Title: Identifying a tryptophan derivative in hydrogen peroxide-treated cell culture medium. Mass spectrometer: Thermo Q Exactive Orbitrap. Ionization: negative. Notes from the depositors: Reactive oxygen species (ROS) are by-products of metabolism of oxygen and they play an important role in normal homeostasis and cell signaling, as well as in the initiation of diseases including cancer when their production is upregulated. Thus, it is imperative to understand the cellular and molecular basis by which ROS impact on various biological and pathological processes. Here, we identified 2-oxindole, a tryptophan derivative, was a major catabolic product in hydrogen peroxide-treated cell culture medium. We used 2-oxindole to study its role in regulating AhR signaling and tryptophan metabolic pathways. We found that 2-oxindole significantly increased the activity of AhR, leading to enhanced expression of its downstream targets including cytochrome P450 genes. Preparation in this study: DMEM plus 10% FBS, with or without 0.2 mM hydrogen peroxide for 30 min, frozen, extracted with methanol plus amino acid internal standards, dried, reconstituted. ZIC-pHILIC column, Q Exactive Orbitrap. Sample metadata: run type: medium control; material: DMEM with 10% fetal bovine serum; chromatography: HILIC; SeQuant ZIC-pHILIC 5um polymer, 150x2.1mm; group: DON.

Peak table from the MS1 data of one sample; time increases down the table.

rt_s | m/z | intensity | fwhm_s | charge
49 | 134.0349 | 9.8e5 | 146 | 1
49 | 123.0553 | 9.7e5 | 146 | 1
49 | 175.0617 | 8.2e5 | 143 | -
49 | 177.0774 | 7.7e5 | 144 | -
49 | 81.0447 | 7.1e5 | 142 | -
49 | 149.0459 | 7.0e5 | 144 | -
49 | 172.0620 | 6.4e5 | 143 | -
49 | 111.0552 | 6.2e5 | 144 | -
49 | 95.0240 | 6.0e5 | 141 | -
49 | 107.0241 | 5.9e5 | 135 | -
49 | 173.0824 | 5.9e5 | 144 | 1
49 | 146.0714 | 4.8e5 | 144 | -
49 | 213.0889 | 4.3e5 | 143 | -
49 | 202.0728 | 4.2e5 | 71 | 1
49 | 160.0620 | 4.1e5 | 35 | -
49 | 161.0823 | 3.9e5 | 143 | 1
49 | 162.0776 | 3.8e5 | 137 | 1
49 | 106.0203 | 3.7e5 | 10 | -
49 | 108.0556 | 3.5e5 | 135 | -
49 | 135.0666 | 3.3e5 | 135 | -
49 | 225.0890 | 3.3e5 | 71 | -
49 | 174.0777 | 3.1e5 | 141 | -
49 | 160.0507 | 3.1e5 | 135 | -
49 | 200.0935 | 3.0e5 | 144 | 1
49 | 191.0931 | 2.9e5 | 73 | 1
61 | 106.0599 | 2.7e5 | 20 | -
68 | 108.0385 | 5.1e5 | 143 | -
68 | 190.0727 | 4.8e5 | 142 | -
72 | 106.0198 | 3.3e5 | 29 | -
74 | 106.0595 | 3.2e5 | 17 | -
86 | 106.0202 | 2.9e5 | 14 | -
88 | 106.0599 | 2.7e5 | 14 | -
106 | 82.0287 | 2.8e5 | 10 | -
109 | 106.0203 | 3.0e5 | 12 | -
117 | 82.0287 | 2.5e5 | 17 | -
131 | 106.0399 | 3.4e7 | 191 | 1
131 | 132.0556 | 3.4e6 | 147 | -
131 | 91.0290 | 2.1e6 | 143 | -
131 | 131.0352 | 2.0e6 | 142 | -
131 | 133.0509 | 1.8e6 | 143 | -
131 | 120.0556 | 1.5e6 | 144 | -
131 | 186.0778 | 1.2e6 | 144 | -
131 | 157.0510 | 1.2e6 | 143 | 1
131 | 130.0400 | 1.2e6 | 144 | -
131 | 159.0667 | 1.0e6 | 144 | -
131 | 105.0448 | 9.6e5 | 144 | -
131 | 118.0400 | 9.4e5 | 144 | -
131 | 162.0664 | 6.6e5 | 144 | -
131 | 189.0775 | 5.9e5 | 144 | -
131 | 198.0779 | 5.3e5 | 72 | -
131 | 144.0557 | 4.9e5 | 144 | -
131 | 90.0087 | 4.1e5 | 94 | 1
131 | 96.0556 | 3.9e5 | 135 | -
131 | 165.0773 | 3.5e5 | 146 | -
131 | 216.0886 | 3.2e5 | 72 | -
131 | 158.0463 | 3.2e5 | 70 | -
131 | 82.0287 | 3.0e5 | 9 | -
131 | 161.0460 | 2.8e5 | 72 | -
131 | 116.0243 | 2.7e5 | 62 | -
131 | 204.0885 | 2.7e5 | 142 | 1
131 | 184.0621 | 2.7e5 | 70 | -
133 | 106.0199 | 3.4e5 | 9 | -
139 | 106.0593 | 2.8e5 | 11 | -
143 | 106.0202 | 2.8e5 | 24 | -
145 | 82.0287 | 3.4e5 | 73 | -
149 | 885.5536 | 2.8e5 | 20 | 1
157 | 165.0400 | 4.1e5 | 15 | -
157 | 239.0595 | 3.7e5 | 15 | -
159 | 485.2834 | 1.1e6 | 15 | 1
159 | 273.1273 | 1.1e6 | 17 | 2
159 | 401.2007 | 2.6e5 | 12 | -
161 | 339.1999 | 1.9e7 | 16 | 1
161 | 387.1851 | 5.0e5 | 14 | 1
163 | 311.1688 | 4.1e7 | 14 | 1
163 | 325.1844 | 3.7e7 | 16 | 1
163 | 297.1530 | 1.8e7 | 14 | 1
163 | 283.2642 | 8.3e6 | 18 | 1
163 | 327.2331 | 9.0e5 | 14 | 1
163 | 323.1688 | 6.2e5 | 14 | 1
163 | 265.1480 | 5.7e5 | 14 | 1
163 | 329.2487 | 5.3e5 | 16 | 1
163 | 373.1693 | 4.6e5 | 12 | 1
163 | 337.1844 | 4.5e5 | 12 | 1
163 | 339.2327 | 3.8e5 | 16 | 1
165 | 255.2329 | 2.0e7 | 15 | 1
165 | 281.2486 | 8.3e6 | 18 | 1
165 | 279.2329 | 5.4e6 | 15 | 1
165 | 447.1348 | 9.0e5 | 15 | 1
165 | 283.1374 | 6.5e5 | 12 | 1
165 | 309.1532 | 5.5e5 | 14 | 1
165 | 374.2453 | 5.3e5 | 15 | 1
165 | 336.3275 | 4.9e5 | 18 | 1
165 | 301.2174 | 4.7e5 | 15 | 1
165 | 305.2488 | 3.8e5 | 16 | 1
165 | 269.2488 | 2.9e5 | 18 | 1
167 | 253.2173 | 2.2e6 | 15 | 1
167 | 305.1760 | 1.5e6 | 12 | 1
167 | 326.3066 | 9.5e5 | 17 | 1
167 | 277.2174 | 5.9e5 | 15 | 1
167 | 295.1375 | 4.5e5 | 14 | 1
167 | 241.2172 | 3.7e5 | 13 | 1
167 | 249.1530 | 3.0e5 | 13 | -
167 | 281.1217 | 2.7e5 | 12 | -
169 | 227.2014 | 4.4e6 | 13 | 1
169 | 298.2752 | 1.5e6 | 19 | 1
169 | 295.2280 | 7.9e5 | 15 | 1
169 | 277.1446 | 5.0e5 | 15 | 1
169 | 297.2436 | 4.2e5 | 15 | 1
169 | 225.1857 | 2.8e5 | 15 | -
171 | 293.1760 | 1.3e7 | 13 | 1
171 | 257.1758 | 2.1e6 | 13 | 1
171 | 303.2331 | 2.0e6 | 23 | 1
171 | 236.1052 | 8.4e5 | 13 | 1
171 | 248.0800 | 5.5e5 | 17 | 2
171 | 309.1709 | 5.1e5 | 13 | 1
171 | 219.1751 | 3.0e5 | 27 | 1
173 | 299.2018 | 3.7e6 | 15 | 1
173 | 199.1698 | 2.3e6 | 15 | 1
173 | 221.1544 | 6.6e5 | 13 | 1
173 | 385.1663 | 4.2e5 | 17 | 1
173 | 265.1082 | 4.0e5 | 18 | 1
173 | 106.0205 | 2.8e5 | 15 | -
173 | 106.0602 | 2.7e5 | 9 | -
173 | 160.0620 | 2.5e5 | 39 | -
174 | 185.1541 | 3.6e5 | 12 | 1
174 | 269.1396 | 3.5e5 | 14 | 1
178 | 171.1383 | 1.8e6 | 14 | 1
178 | 215.9701 | 3.0e5 | 10 | -
180 | 298.1451 | 3.7e5 | 16 | -
181 | 157.1225 | 4.5e6 | 12 | 1
185 | 556.3270 | 5.9e5 | 18 | 1
185 | 165.0400 | 5.4e5 | 10 | -
185 | 584.3589 | 3.1e5 | 25 | 1
185 | 227.1221 | 2.6e5 | 14 | 1
186 | 221.0816 | 3.8e5 | 10 | 1
186 | 223.1812 | 3.2e5 | 13 | 1
188 | 143.1068 | 1.6e6 | 14 | 1
188 | 305.1185 | 1.2e6 | 16 | 1
190 | 106.0199 | 2.9e5 | 21 | -
191 | 182.0088 | 8.9e5 | 14 | 1
191 | 211.1448 | 5.6e5 | 13 | 1
191 | 90.0087 | 3.6e5 | 42 | -
193 | 242.1760 | 5.2e5 | 9 | 1
193 | 106.0596 | 2.9e5 | 14 | -
197 | 187.0064 | 1.2e6 | 11 | 1
197 | 129.0911 | 1.2e6 | 9 | 1
200 | 199.0758 | 1.7e7 | 15 | 1
200 | 164.9772 | 3.8e6 | 10 | 1
200 | 93.0335 | 1.7e6 | 14 | 1
200 | 194.9880 | 1.3e6 | 10 | 1
200 | 227.0711 | 4.2e5 | 13 | 1
200 | 145.0860 | 3.7e5 | 7 | -
200 | 171.1019 | 3.5e5 | 20 | -
202 | 115.0753 | 2.1e6 | 9 | 1
202 | 193.0993 | 1.4e6 | 7 | 1
202 | 207.0116 | 5.0e5 | 9 | 1
202 | 281.1607 | 3.1e5 | 7 | -
204 | 129.0546 | 1.9e7 | 10 | 1
204 | 135.0748 | 1.1e6 | 8 | -
204 | 237.1341 | 7.0e5 | 7 | -
204 | 182.0451 | 4.7e5 | 8 | 1
209 | 113.0060 | 2.0e6 | 6 | -
212 | 113.0059 | 2.7e6 | 9 | -
212 | 69.0048 | 2.8e5 | 15 | -
213 | 146.0237 | 6.5e5 | 14 | 1
215 | 112.9842 | 2.7e8 | 18 | 1
215 | 68.9946 | 2.2e7 | 16 | 1
215 | 226.9781 | 1.1e6 | 12 | 1
216 | 174.9852 | 2.6e6 | 16 | 1
216 | 213.9634 | 5.2e5 | 15 | -
216 | 193.1075 | 3.3e5 | 25 | -
218 | 135.0441 | 5.6e5 | 28 | -
220 | 68.9843 | 3.1e5 | 16 | -
221 | 134.0059 | 3.4e5 | 28 | -
225 | 113.0062 | 1.3e6 | 5 | -
227 | 150.0009 | 6.7e6 | 12 | 1
227 | 121.0284 | 3.6e6 | 12 | 1
227 | 166.0534 | 9.7e5 | 551 | -
227 | 112.9631 | 6.1e5 | 10 | -
229 | 113.0056 | 3.8e5 | 5 | -
230 | 149.0000 | 7.9e5 | 13 | -
233 | 91.0210 | 1.1e7 | 18 | -
233 | 92.0206 | 5.5e5 | 15 | 1
233 | 74.9896 | 5.1e5 | 15 | -
233 | 93.0178 | 4.1e5 | 13 | -
233 | 93.0003 | 4.0e5 | 17 | -
237 | 165.9781 | 8.1e6 | 13 | 1
241 | 172.9906 | 3.2e5 | 12 | 1
242 | 159.0667 | 9.2e5 | 61 | -
242 | 105.0448 | 7.6e5 | 67 | -
242 | 173.0825 | 4.5e5 | 62 | 1
242 | 106.0595 | 3.4e5 | 16 | 1
242 | 96.0556 | 3.2e5 | 61 | -
242 | 162.0776 | 3.1e5 | 18 | -
242 | 135.0666 | 2.6e5 | 60 | -
245 | 115.0390 | 8.5e5 | 35 | -
251 | 101.0597 | 8.0e5 | 47 | 1
256 | 111.0553 | 4.0e5 | 67 | -
258 | 82.0399 | 1.0e6 | 58 | 1
259 | 114.9352 | 9.9e5 | 20 | 1
